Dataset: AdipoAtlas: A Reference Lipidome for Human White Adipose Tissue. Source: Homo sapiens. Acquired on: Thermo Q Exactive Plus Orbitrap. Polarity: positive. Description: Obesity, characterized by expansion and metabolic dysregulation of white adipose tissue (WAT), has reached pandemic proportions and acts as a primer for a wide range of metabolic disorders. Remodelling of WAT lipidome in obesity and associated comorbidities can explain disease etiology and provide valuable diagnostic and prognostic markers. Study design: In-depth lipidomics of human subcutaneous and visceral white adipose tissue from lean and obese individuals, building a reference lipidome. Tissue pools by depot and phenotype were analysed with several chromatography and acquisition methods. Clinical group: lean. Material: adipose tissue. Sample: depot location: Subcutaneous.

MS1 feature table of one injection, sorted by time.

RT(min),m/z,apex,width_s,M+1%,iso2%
18.69,337.273,3.4e6,10,21,5
18.69,664.587,8.6e5,11,55,16
18.69,771.637,8.1e5,10,-,-
18.69,796.522,5.6e5,11,-,-
18.70,657.485,2.4e6,13,56,10
18.70,822.637,1.4e6,16,59,16
18.70,537.488,1.2e6,24,-,-
18.71,774.540,3.0e6,10,-,-
18.71,619.529,2.1e6,9,-,-
18.71,778.574,1.6e6,12,-,-
18.71,572.525,1.3e6,25,-,-
18.71,430.380,8.7e5,10,31,-
18.73,775.543,1.4e6,10,-,-
18.73,214.085,1.2e6,10,-,-
18.73,121.122,9.0e5,55,-,-
18.73,573.528,6.9e5,9,-,-
18.76,146.980,3.3e6,3,-,-
18.76,577.480,1.2e6,24,36,-
18.76,563.503,5.5e5,6,-,-
18.77,114.092,1.5e6,6,-,-
18.77,768.588,3.7e6,16,49,-
18.77,779.577,7.9e5,10,-,-
18.80,160.023,7.0e5,47,-,-
18.81,214.084,1.5e6,10,-,-
18.82,177.055,2.3e6,11,-,-
18.83,146.980,3.1e6,3,-,-
18.84,149.023,2.2e6,37,-,-
18.84,159.030,1.0e6,22,-,-
18.84,125.986,9.7e5,11,-,-
18.85,146.980,3.2e6,24,-,-
18.85,114.092,1.4e6,6,-,-
18.86,758.221,1.1e6,9,51,48
18.86,798.627,1.0e6,13,-,-
18.86,588.532,9.3e5,7,35,-
18.86,743.576,7.8e5,21,-,-
18.86,566.551,7.7e5,10,35,-
18.89,860.575,5.2e5,11,49,-
18.90,838.631,5.0e6,13,54,17
18.90,792.587,4.0e6,15,48,-
18.90,742.572,1.6e6,18,-,-
18.90,184.073,1.2e6,7,-,-
18.90,226.951,8.2e5,20,-,-
18.90,730.565,7.1e5,11,-,-
18.90,818.603,1.5e6,15,50,-
18.90,860.613,1.0e6,9,47,12
18.90,751.544,6.3e5,10,-,-
18.92,626.535,7.7e5,13,46,-
18.93,570.547,5.7e5,9,50,-
18.94,807.634,3.1e6,35,-,-
18.94,159.011,1.9e6,22,-,-
18.94,114.092,1.5e6,13,-,-
18.94,750.540,1.4e6,11,-,-
18.94,667.527,9.3e5,11,54,-
18.96,214.085,1.3e6,8,-,-
18.97,184.073,1.2e6,2,-,-
18.97,605.584,1.2e6,10,-,-
18.97,662.571,8.4e5,13,-,-
18.97,732.590,6.1e5,25,-,-
18.98,141.000,4.6e6,19,-,-
19.00,214.084,1.6e6,11,-,-
19.01,184.073,1.3e6,2,-,-
19.02,177.055,2.2e6,16,-,-
19.02,603.496,2.1e6,9,41,9
19.02,563.503,1.4e6,10,33,-
19.02,629.511,1.2e6,10,47,10
19.02,835.657,8.9e5,11,-,-
19.02,598.540,2.5e6,11,38,7
19.02,625.559,7.4e5,9,20,-
19.04,589.519,5.2e5,7,-,-
19.05,591.496,1.7e6,11,38,-
19.05,624.556,1.6e6,12,-,-
19.05,836.613,1.5e6,10,49,-
19.05,901.637,6.8e5,12,-,-
19.07,141.000,4.5e6,6,-,-
19.07,214.095,1.4e6,19,11,-
19.09,813.675,3.6e6,15,-,-
19.09,942.694,1.5e6,9,-,-
19.09,864.647,1.3e6,13,49,20
19.10,184.073,3.0e6,2,-,-
19.11,943.697,9.6e5,10,-,-
19.11,968.709,9.0e5,9,61,-
19.11,759.609,8.3e5,20,-,-
19.11,652.551,6.2e5,16,-,-
19.14,758.605,1.7e6,25,-,-
19.14,849.606,9.9e5,10,-,-
19.14,788.654,5.6e5,5,-,-
19.15,788.578,5.7e5,5,-,-
19.16,214.084,1.5e6,12,-,-
19.16,783.625,9.7e5,16,-,-
19.16,587.544,8.0e5,16,-,-
19.17,811.099,9.1e5,16,-,-
19.18,114.092,1.5e6,10,-,-
19.18,796.108,9.1e5,12,49,-
19.20,184.073,3.6e6,11,-,-
19.21,759.608,5.7e5,8,-,-
19.22,754.574,1.2e6,12,51,12
19.22,797.592,7.8e5,19,60,-
19.22,878.585,2.8e6,24,-,-
19.22,784.582,2.5e6,20,50,-
19.22,787.659,1.7e6,16,-,-
19.22,826.571,1.2e6,19,42,-
19.24,141.000,5.0e6,16,-,-
19.24,159.011,2.2e6,31,-,-
19.24,214.095,1.3e6,27,-,-
19.25,177.055,2.3e6,3,-,-
19.26,812.602,1.6e6,18,16,-
19.27,146.980,2.7e6,2,-,-
19.27,548.503,9.5e5,11,-,-
19.27,688.587,7.0e5,10,-,-
19.28,746.569,3.9e6,11,47,11
19.28,768.551,7.9e5,10,-,-
19.31,177.055,2.2e6,4,-,-
19.31,219.174,6.8e5,57,-,-
19.33,223.096,1.3e6,90,-,-
19.33,840.648,6.4e5,14,49,-
19.34,808.637,1.5e6,19,25,-
19.34,879.588,1.4e6,23,-,-
19.34,618.545,1.3e6,8,42,-
19.34,644.561,8.0e5,13,46,12
19.34,184.073,1.6e6,5,-,-
19.34,852.569,5.4e5,22,66,-
19.35,125.986,9.8e5,24,-,-
19.36,624.504,5.0e5,9,26,-
19.38,649.516,6.4e5,11,52,-
19.39,623.501,1.1e6,9,-,-
19.41,177.055,2.4e6,6,-,-
19.41,311.258,1.0e6,15,-,-
19.42,118.065,1.9e6,22,-,-
19.43,149.023,2.2e6,23,-,-
19.43,574.488,6.0e5,8,-,-
19.43,236.071,5.8e5,10,-,-
19.44,214.084,1.8e6,13,-,-
19.46,573.485,1.6e6,7,-,-
19.46,568.530,8.8e5,11,-,-
19.46,288.922,6.7e5,9,-,-
19.46,599.501,5.7e5,8,54,-
19.47,821.650,7.3e5,11,-,-
19.49,146.980,3.3e6,16,-,-
19.54,159.030,1.1e6,62,-,-
19.55,141.000,5.0e6,15,-,-
19.55,149.023,2.1e6,4,-,-
19.55,215.089,1.6e6,82,-,-
19.56,160.023,8.7e5,62,-,-
19.56,801.674,8.6e5,34,-,-
19.56,711.514,6.8e5,14,-,-
19.56,596.561,6.3e5,6,49,-
19.56,605.606,5.9e5,9,-,-
19.57,659.501,2.9e6,17,-,-
19.57,831.694,1.5e6,10,50,18
19.57,781.593,8.4e5,8,-,-
19.57,646.575,6.9e5,9,-,-
19.57,663.514,6.8e5,15,-,-
19.60,634.489,2.1e6,18,18,-
19.60,604.602,1.7e6,8,-,-
19.60,666.603,1.6e6,11,36,20
19.60,622.548,1.5e6,9,33,-
19.60,667.526,1.5e6,15,54,-
19.60,780.589,1.3e6,10,-,-
19.60,620.561,1.0e6,11,44,-
19.60,669.613,9.2e5,12,-,-
19.60,341.305,6.6e5,9,-,-
19.60,570.546,6.5e5,8,30,-
19.60,936.704,5.4e5,8,69,-
19.60,214.085,1.5e6,15,-,-
19.61,102.092,4.6e6,6,-,-
19.61,685.498,1.2e6,15,52,18
19.61,776.616,5.4e5,14,-,-
19.61,599.501,5.3e5,13,53,-
19.62,662.571,4.0e6,10,47,-
19.62,621.545,3.3e6,9,-,-
19.62,624.555,2.1e6,10,39,12
19.62,594.545,1.9e6,11,47,-
19.62,662.511,1.6e6,12,-,-
19.62,214.095,1.6e6,17,-,-
19.62,337.273,1.1e6,10,24,-
19.62,986.720,9.9e5,8,68,-
19.62,215.096,5.9e5,4,-,-
19.62,638.599,5.9e5,6,-,-
19.63,633.485,4.2e6,19,-,-
19.63,1212.034,2.6e6,11,67,36
19.63,1238.049,1.8e6,12,89,47
19.63,1241.059,1.4e6,11,55,-
19.63,343.302,1.3e6,9,-,-
19.63,660.504,1.3e6,25,-,-
19.63,186.044,9.7e5,91,-,-
19.63,569.514,9.4e5,11,38,-
19.63,552.571,8.9e5,8,48,-
19.63,825.683,6.4e5,15,-,-
19.63,1267.075,5.2e5,11,83,-
19.64,1134.787,6.1e5,9,82,23
19.65,1187.021,5.5e5,10,-,-
19.66,214.084,1.6e6,9,-,-
19.67,141.000,4.6e6,3,-,-
19.67,762.656,1.1e6,14,-,-
19.68,591.496,5.7e6,15,40,-
19.68,1186.018,7.5e5,12,-,-
19.72,761.653,2.7e6,14,-,-
19.72,848.652,5.1e5,13,75,-
19.73,630.618,3.4e6,9,46,-
19.73,664.587,2.0e6,11,53,-
19.73,640.588,6.5e5,3,-,-
19.73,607.470,5.3e5,9,48,-
19.73,832.240,5.3e5,9,-,-
19.73,1195.090,5.0e5,9,88,40
19.75,177.055,2.6e6,2,-,-
19.76,214.084,1.5e6,5,-,-
19.76,288.922,6.0e5,19,-,-
19.77,146.980,3.2e6,12,-,-
19.78,600.569,4.9e6,8,44,8
19.78,669.542,1.9e6,10,54,-
19.79,114.092,1.5e6,63,8,-
19.80,773.652,5.8e6,15,44,13
19.81,214.085,1.6e6,6,-,-
19.83,145.017,7.2e5,60,-,-
19.84,795.634,1.4e6,13,50,-
19.84,125.986,1.2e6,27,-,-
19.85,177.055,2.6e6,15,-,-
19.85,731.577,1.6e6,12,23,-
19.85,226.951,1.6e6,19,-,-
19.86,802.631,1.1e6,18,42,13
19.86,652.600,1.0e6,17,-,-
19.86,752.556,1.0e6,9,-,-
19.86,780.589,6.1e5,11,-,-
19.88,164.013,1.0e6,123,-,-
19.89,730.574,3.7e6,11,-,-
19.89,794.603,1.7e6,12,49,11
19.89,821.650,1.6e6,13,49,18
19.89,605.511,1.2e6,9,36,7
19.89,850.668,1.1e6,19,-,-
19.89,1130.753,5.9e5,7,62,-
19.92,631.527,1.4e6,8,46,10
19.92,223.096,1.3e6,11,-,-
19.92,146.980,3.4e6,12,-,-
19.92,668.595,3.4e6,7,50,12
19.92,646.613,2.1e6,11,48,-
19.92,746.605,1.2e6,20,-,-
19.92,626.572,9.1e5,11,41,-
19.92,628.602,7.3e5,9,42,-
19.92,851.671,5.8e5,12,-,-
19.92,600.556,5.4e5,13,40,-
19.92,105.954,5.3e5,123,-,-
19.93,103.956,1.1e6,59,-,-
19.94,141.000,5.1e6,16,-,-
19.95,118.065,2.0e6,29,-,-
19.95,223.096,1.4e6,12,-,-
19.98,121.966,5.5e5,230,-,-
19.98,141.000,4.6e6,3,-,-
19.98,184.073,1.6e6,4,-,-
19.98,125.986,1.1e6,12,-,-
20.00,214.095,1.4e6,27,-,-
20.01,798.637,1.0e6,34,-,-
20.02,102.092,2.6e6,7,-,-
20.02,747.609,5.4e5,21,-,-
20.03,177.055,2.4e6,5,-,-
20.04,146.980,2.9e6,7,-,-
20.05,214.084,1.8e6,8,-,-
20.06,654.566,2.1e6,10,43,-
20.06,775.640,1.8e6,15,-,-
20.06,824.652,9.9e5,21,-,-
20.06,594.582,7.3e5,8,41,-
20.07,748.621,2.8e6,16,-,-
20.07,851.639,2.0e6,16,52,-
20.07,836.167,1.9e6,15,27,-
20.07,1242.004,6.8e5,10,156,-
20.08,628.551,7.7e5,9,46,14
20.08,905.659,5.1e5,18,23,-
20.09,184.073,3.8e6,11,-,-
20.09,774.637,3.3e6,15,-,-
20.09,825.655,6.4e5,15,64,-
20.09,426.821,5.9e5,15,-,-
20.09,776.643,5.2e5,11,-,-
20.10,125.000,5.3e5,24,-,-
20.11,786.600,1.6e6,2,45,-
20.11,744.589,6.8e5,2,-,-
20.12,813.644,9.7e5,13,-,-
20.12,620.597,7.2e5,9,-,-
20.13,903.653,3.3e6,18,59,-
20.13,125.986,1.1e6,12,-,-
20.14,426.319,1.0e6,15,-,-
20.14,810.681,6.1e5,9,-,-
20.15,749.624,1.2e6,17,-,-
20.15,970.725,1.0e6,9,64,25
20.15,766.654,7.5e5,18,-,-
20.15,604.602,6.3e5,9,48,-
20.15,971.640,5.3e5,17,50,-
20.18,832.663,7.4e5,8,61,17
20.18,792.671,5.4e5,11,-,-
20.20,146.980,2.9e6,5,-,-
20.20,842.663,7.3e5,15,46,-
20.20,839.699,6.6e5,15,61,-
20.20,813.723,5.7e5,3,60,-
20.23,214.084,1.7e6,17,-,-
20.23,217.089,1.2e6,92,-,-
20.24,141.000,5.0e6,10,-,-
20.24,118.065,1.9e6,13,-,-
20.24,214.095,1.6e6,40,-,-
20.24,146.980,2.9e6,5,-,-
20.26,706.597,5.5e5,11,59,-
20.27,681.585,7.1e5,11,-,-
20.28,159.030,1.1e6,40,-,-
20.28,160.023,8.2e5,21,-,-
20.30,680.582,1.5e6,20,-,-
20.30,184.073,3.9e6,15,-,-
20.30,817.650,1.5e6,17,28,-
20.30,822.658,1.0e6,18,110,-
20.30,592.602,9.0e5,10,-,-
20.32,118.065,2.0e6,22,-,-
20.34,878.641,1.2e6,17,34,-
20.34,810.151,1.1e6,13,-,-
20.35,816.647,3.0e6,16,-,-
20.35,826.627,6.7e5,15,-,-
20.35,946.725,5.1e5,10,-,-
20.36,145.017,7.4e5,10,-,-
20.37,141.000,5.2e6,13,-,-
20.38,214.084,1.5e6,7,-,-
20.39,508.545,5.7e5,11,41,-
20.39,104.107,5.4e5,45,-,-
20.40,877.637,2.3e6,19,-,-
20.40,825.624,1.2e6,17,-,-
20.41,827.699,2.4e6,15,50,14
20.41,806.647,1.0e6,8,47,13
20.41,784.666,6.5e5,8,55,14
20.46,214.084,1.5e6,6,-,-
20.48,177.055,2.7e6,24,-,-
20.48,184.073,1.6e6,3,-,-
20.48,790.632,9.2e5,18,52,-
20.53,214.084,1.7e6,12,-,-
20.53,223.096,1.3e6,29,-,-
20.56,601.516,1.5e6,9,45,-
20.56,339.289,1.1e6,15,23,-
20.56,596.561,1.0e6,11,48,10
20.56,146.980,3.2e6,11,-,-
20.56,837.682,2.2e6,12,53,18
20.56,184.073,1.3e6,11,-,-
20.56,313.273,5.3e5,19,22,-
20.58,141.000,5.2e6,8,-,-
20.59,177.055,2.7e6,6,-,-
20.60,1286.243,9.6e5,8,83,-
20.61,670.589,1.6e6,10,38,12
20.61,631.565,7.8e5,8,43,-
20.62,671.558,2.7e6,12,51,9
20.62,666.603,2.5e6,10,43,9
20.65,223.096,1.3e6,3,-,-
20.67,603.532,7.3e5,11,45,-
20.67,849.681,6.0e5,37,-,-
20.67,687.532,5.5e5,11,-,-
20.68,634.613,5.9e5,8,42,-
20.68,656.595,5.1e5,10,52,-
20.69,214.084,1.9e6,6,-,-
20.70,214.084,1.5e6,11,-,-
20.71,223.096,1.4e6,11,-,-
20.73,605.550,3.4e6,9,41,10
20.73,661.516,1.8e6,10,45,9
20.74,579.534,1.6e6,10,43,11
20.74,164.013,1.1e6,50,-,-
20.75,619.527,2.9e6,9,36,-
20.75,341.305,9.5e5,9,-,-
20.75,166.011,5.6e5,203,-,-
20.76,614.572,1.7e6,11,42,-
20.76,1251.154,5.7e5,7,-,-
20.77,635.501,5.4e5,10,40,-
20.78,215.089,1.7e6,100,-,-
20.79,177.055,2.8e6,15,-,-
20.79,160.023,7.3e5,6,-,-
20.80,628.600,6.0e6,11,42,10
20.81,160.023,7.5e5,17,-,-
20.82,214.095,1.5e6,12,10,-
20.82,644.574,9.3e5,10,39,-
20.84,146.980,3.3e6,6,-,-
20.86,141.000,5.0e6,15,-,-
20.88,789.684,3.0e6,12,49,13
20.88,630.618,1.6e6,9,44,-
20.88,686.584,1.0e6,10,-,-
20.88,811.666,9.1e5,17,51,-
20.88,825.672,7.4e5,15,24,13
20.88,648.629,5.3e6,9,41,10
20.88,177.055,2.7e6,4,-,-
20.89,114.092,1.8e6,65,-,-
20.89,125.986,1.2e6,87,-,-
20.90,820.663,6.3e5,9,48,14
20.90,687.588,5.4e5,8,-,-
20.93,672.617,7.2e5,9,-,-
20.95,223.096,1.5e6,5,-,-
20.96,823.666,4.9e6,16,56,-
20.96,803.690,2.4e6,16,-,-
20.96,892.657,5.6e5,13,42,-
20.97,540.293,6.5e5,17,28,-
21.00,177.055,2.9e6,3,-,-
21.00,891.653,1.1e6,16,-,-
21.00,878.699,7.8e5,19,-,-
21.04,186.044,1.1e6,176,9,-
21.05,177.055,2.9e6,4,-,-
21.06,141.000,4.6e6,5,-,-
21.06,223.096,1.5e6,5,-,-
21.06,103.956,1.0e6,41,-,-
21.07,145.017,8.0e5,50,-,-
21.09,687.553,3.5e6,10,43,10
21.09,644.595,3.0e6,10,40,11
21.09,708.613,1.4e6,10,54,-
21.09,703.527,1.3e6,10,42,-
